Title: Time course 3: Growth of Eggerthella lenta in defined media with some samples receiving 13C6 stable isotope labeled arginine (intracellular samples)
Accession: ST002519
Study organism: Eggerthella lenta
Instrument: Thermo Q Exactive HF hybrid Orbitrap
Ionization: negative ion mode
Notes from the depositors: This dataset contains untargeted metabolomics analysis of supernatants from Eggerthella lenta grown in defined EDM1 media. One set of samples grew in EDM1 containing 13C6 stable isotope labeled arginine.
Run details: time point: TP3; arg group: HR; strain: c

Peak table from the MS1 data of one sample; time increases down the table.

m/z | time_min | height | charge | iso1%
392.8957 | 1.13 | 6.4e4 | - | -
275.8242 | 1.13 | 6.2e4 | - | -
186.0022 | 1.13 | 5.0e4 | - | -
123.0088 | 1.13 | 5.0e4 | - | -
73.0296 | 1.13 | 3.8e4 | - | -
141.0016 | 1.13 | 3.6e4 | - | -
96.0092 | 1.13 | 3.6e4 | - | -
278.8288 | 1.13 | 3.2e4 | - | -
80.9750 | 1.13 | 2.7e4 | - | -
112.0041 | 1.13 | 2.3e4 | - | -
197.8081 | 1.14 | 1.9e5 | - | -
255.8224 | 1.14 | 1.6e5 | - | -
345.8940 | 1.14 | 1.5e5 | - | -
130.9442 | 1.14 | 1.4e5 | - | -
102.0198 | 1.14 | 1.3e5 | - | -
393.8940 | 1.14 | 1.0e5 | - | -
199.8052 | 1.14 | 9.5e4 | - | -
222.8301 | 1.14 | 7.7e4 | - | -
187.0976 | 1.14 | 6.2e4 | - | -
224.8271 | 1.14 | 5.7e4 | - | -
228.0700 | 1.14 | 4.7e4 | - | -
172.0980 | 1.14 | 4.6e4 | - | -
231.8850 | 1.14 | 4.4e4 | - | -
283.8565 | 1.14 | 4.3e4 | - | -
119.0349 | 1.14 | 4.2e4 | - | -
297.9250 | 1.14 | 3.6e4 | - | -
146.0459 | 1.14 | 3.4e4 | - | -
137.0244 | 1.14 | 3.2e4 | - | -
103.0401 | 1.14 | 3.1e4 | - | -
343.8680 | 1.14 | 2.9e4 | - | -
257.8195 | 1.15 | 1.6e5 | - | -
195.8110 | 1.15 | 1.4e5 | - | -
335.8358 | 1.15 | 9.4e4 | - | -
119.0542 | 1.15 | 3.4e4 | - | -
117.0218 | 1.15 | 2.3e4 | - | -
298.8894 | 1.15 | 1.9e4 | - | -
240.8555 | 1.16 | 9.2e4 | - | -
277.1447 | 1.16 | 7.6e4 | - | -
112.6484 | 1.16 | 7.3e4 | - | -
347.8897 | 1.16 | 5.0e4 | - | -
99.0088 | 1.16 | 4.2e4 | - | -
291.1604 | 1.16 | 2.6e4 | - | -
150.9344 | 1.16 | 1.8e4 | - | -
214.1450 | 1.17 | 2.1e5 | - | -
238.8585 | 1.17 | 1.3e5 | - | -
333.8387 | 1.17 | 1.1e5 | - | -
296.8923 | 1.17 | 1.0e5 | - | -
326.9036 | 1.17 | 1.0e5 | - | -
318.8716 | 1.17 | 9.5e4 | - | -
395.8937 | 1.17 | 8.0e4 | - | -
341.8981 | 1.17 | 5.9e4 | - | -
75.0088 | 1.17 | 5.2e4 | - | -
187.9290 | 1.17 | 5.2e4 | - | -
259.8164 | 1.17 | 4.7e4 | - | -
133.0668 | 1.17 | 3.0e4 | - | -
261.8927 | 1.17 | 2.5e4 | - | -
301.9172 | 1.17 | 2.4e4 | - | -
172.9580 | 1.17 | 2.3e4 | - | -
191.0005 | 1.17 | 1.9e4 | - | -
69.0066 | 1.19 | 1.6e5 | - | -
275.9063 | 1.19 | 1.3e5 | - | -
290.9010 | 1.19 | 1.1e5 | - | -
291.8991 | 1.19 | 4.2e4 | - | -
360.8582 | 1.19 | 3.3e4 | - | -
110.9759 | 1.19 | 3.0e4 | - | -
114.0195 | 1.19 | 3.0e4 | - | -
203.1040 | 1.19 | 2.5e4 | - | -
145.0507 | 1.19 | 2.3e4 | - | -
73.2247 | 1.19 | 2.2e4 | - | -
131.0350 | 1.19 | 1.9e4 | - | -
136.9098 | 1.20 | 6.8e4 | - | -
128.9596 | 1.20 | 6.2e4 | - | -
156.0667 | 1.20 | 6.1e4 | - | -
68.0142 | 1.20 | 4.1e4 | - | -
82.9542 | 1.20 | 3.8e4 | - | -
350.1260 | 1.20 | 2.6e4 | - | -
340.8546 | 1.20 | 2.4e4 | - | -
122.0247 | 1.20 | 1.9e4 | - | -
391.8716 | 1.20 | 1.8e4 | - | -
379.8660 | 1.20 | 1.6e4 | - | -
126.0309 | 1.20 | 1.5e4 | - | -
188.8877 | 1.20 | 1.4e4 | - | -
239.9038 | 1.21 | 2.0e5 | - | -
212.8852 | 1.21 | 1.7e5 | - | -
197.8900 | 1.21 | 1.3e5 | - | -
349.8675 | 1.21 | 1.2e5 | - | -
191.9322 | 1.21 | 1.2e5 | - | -
180.8997 | 1.21 | 1.1e5 | - | -
117.9287 | 1.21 | 1.1e5 | - | -
191.8552 | 1.21 | 1.0e5 | - | -
240.9024 | 1.21 | 1.0e5 | - | -
170.8841 | 1.21 | 9.0e4 | - | -
122.8941 | 1.21 | 8.8e4 | - | -
141.8681 | 1.21 | 8.3e4 | - | -
186.8977 | 1.21 | 7.7e4 | - | -
185.8658 | 1.21 | 7.0e4 | - | -
191.9285 | 1.21 | 6.4e4 | - | -
103.9203 | 1.21 | 6.1e4 | - | -
226.9093 | 1.21 | 5.9e4 | - | -
114.9341 | 1.21 | 5.7e4 | - | -
143.8651 | 1.21 | 5.5e4 | - | -
209.9190 | 1.21 | 4.3e4 | - | -
146.9712 | 1.21 | 4.1e4 | - | -
241.1084 | 1.21 | 3.8e4 | - | -
334.8640 | 1.21 | 3.7e4 | - | -
247.8925 | 1.21 | 3.7e4 | - | -
161.9137 | 1.21 | 3.6e4 | - | -
353.8494 | 1.21 | 3.5e4 | - | -
192.9329 | 1.21 | 3.4e4 | - | -
213.8834 | 1.21 | 3.4e4 | - | -
143.9390 | 1.21 | 3.4e4 | - | -
290.8539 | 1.21 | 3.3e4 | - | -
205.9234 | 1.21 | 3.2e4 | - | -
182.8967 | 1.21 | 3.2e4 | - | -
60.4752 | 1.21 | 3.1e4 | - | -
124.8912 | 1.21 | 3.1e4 | - | -
340.8363 | 1.21 | 3.0e4 | - | -
204.9321 | 1.21 | 3.0e4 | - | -
63.9925 | 1.21 | 2.8e4 | - | -
388.8421 | 1.21 | 2.8e4 | - | -
180.9191 | 1.21 | 2.8e4 | - | -
60.4761 | 1.21 | 2.7e4 | - | -
335.8623 | 1.21 | 2.5e4 | - | -
163.9137 | 1.21 | 2.4e4 | - | -
185.9475 | 1.21 | 2.3e4 | - | -
190.8886 | 1.21 | 2.3e4 | - | -
101.9520 | 1.21 | 2.2e4 | - | -
202.9291 | 1.21 | 2.2e4 | - | -
244.8970 | 1.21 | 2.2e4 | - | -
100.9611 | 1.21 | 2.2e4 | - | -
194.9056 | 1.21 | 2.2e4 | - | -
92.9200 | 1.21 | 2.0e4 | - | -
89.9411 | 1.21 | 1.8e4 | - | -
235.9087 | 1.21 | 1.7e4 | - | -
206.9218 | 1.21 | 1.6e4 | - | -
173.0820 | 1.21 | 1.5e4 | - | -
388.1071 | 1.21 | 1.4e4 | - | -
347.8727 | 1.21 | 1.4e4 | - | -
100.0041 | 1.21 | 1.3e4 | - | -
163.9288 | 1.22 | 1.3e5 | - | -
386.8416 | 1.22 | 6.0e4 | - | -
174.9561 | 1.22 | 5.3e4 | - | -
123.9020 | 1.22 | 4.8e4 | - | -
213.9169 | 1.22 | 4.2e4 | - | -
267.1606 | 1.22 | 3.7e4 | - | -
98.9069 | 1.22 | 3.5e4 | - | -
321.8726 | 1.22 | 3.4e4 | - | -
98.9492 | 1.22 | 3.4e4 | - | -
190.9184 | 1.22 | 3.2e4 | - | -
221.9030 | 1.22 | 2.7e4 | - | -
188.8948 | 1.22 | 2.4e4 | - | -
213.1133 | 1.22 | 2.4e4 | - | -
341.8363 | 1.22 | 2.0e4 | - | -
157.0871 | 1.22 | 1.9e4 | - | -
119.0170 | 1.22 | 1.6e4 | - | -
162.9400 | 1.22 | 1.4e4 | - | -
313.2387 | 1.23 | 4.7e4 | - | -
159.8868 | 1.23 | 4.3e4 | - | -
129.9758 | 1.23 | 2.3e4 | - | -
364.8751 | 1.23 | 1.7e4 | - | -
139.0402 | 1.23 | 1.3e4 | - | -
221.0821 | 1.24 | 1.4e5 | - | -
285.2074 | 1.24 | 6.7e4 | - | -
169.0871 | 1.24 | 4.3e4 | - | -
227.1292 | 1.24 | 3.9e4 | - | -
199.8870 | 1.24 | 3.1e4 | - | -
146.9077 | 1.24 | 3.0e4 | - | -
193.9108 | 1.24 | 2.8e4 | - | -
222.9136 | 1.24 | 2.5e4 | - | -
62.9854 | 1.24 | 1.4e4 | - | -
101.9411 | 1.24 | 1.3e4 | - | -
146.9660 | 1.25 | 2.0e5 | - | -
165.0226 | 1.25 | 7.9e4 | - | -
143.0714 | 1.25 | 6.1e4 | - | -
179.1247 | 1.25 | 6.0e4 | - | -
199.0977 | 1.25 | 5.6e4 | - | -
190.9764 | 1.25 | 5.5e4 | - | -
201.1497 | 1.25 | 3.0e4 | - | -
167.0715 | 1.25 | 2.8e4 | - | -
161.8847 | 1.25 | 2.8e4 | - | -
264.9477 | 1.25 | 1.9e4 | - | -
185.0820 | 1.26 | 1.9e5 | - | -
159.1027 | 1.26 | 1.2e5 | - | -
197.0821 | 1.26 | 1.0e5 | - | -
257.1761 | 1.26 | 1.0e5 | - | -
187.1341 | 1.26 | 8.2e4 | - | -
211.0976 | 1.26 | 5.3e4 | - | -
271.1918 | 1.26 | 5.1e4 | - | -
171.1027 | 1.26 | 3.2e4 | - | -
88.0405 | 1.26 | 3.2e4 | - | -
112.0406 | 1.26 | 2.8e4 | - | -
212.0634 | 1.26 | 2.8e4 | - | -
109.0296 | 1.28 | 1.2e5 | - | -
213.9640 | 1.28 | 9.8e4 | - | -
141.0557 | 1.28 | 8.3e4 | - | -
203.9368 | 1.28 | 6.0e4 | - | -
93.0080 | 1.28 | 4.2e4 | - | -
148.0438 | 1.28 | 3.6e4 | - | -
316.9094 | 1.28 | 2.9e4 | - | -
157.9313 | 1.28 | 2.5e4 | - | -
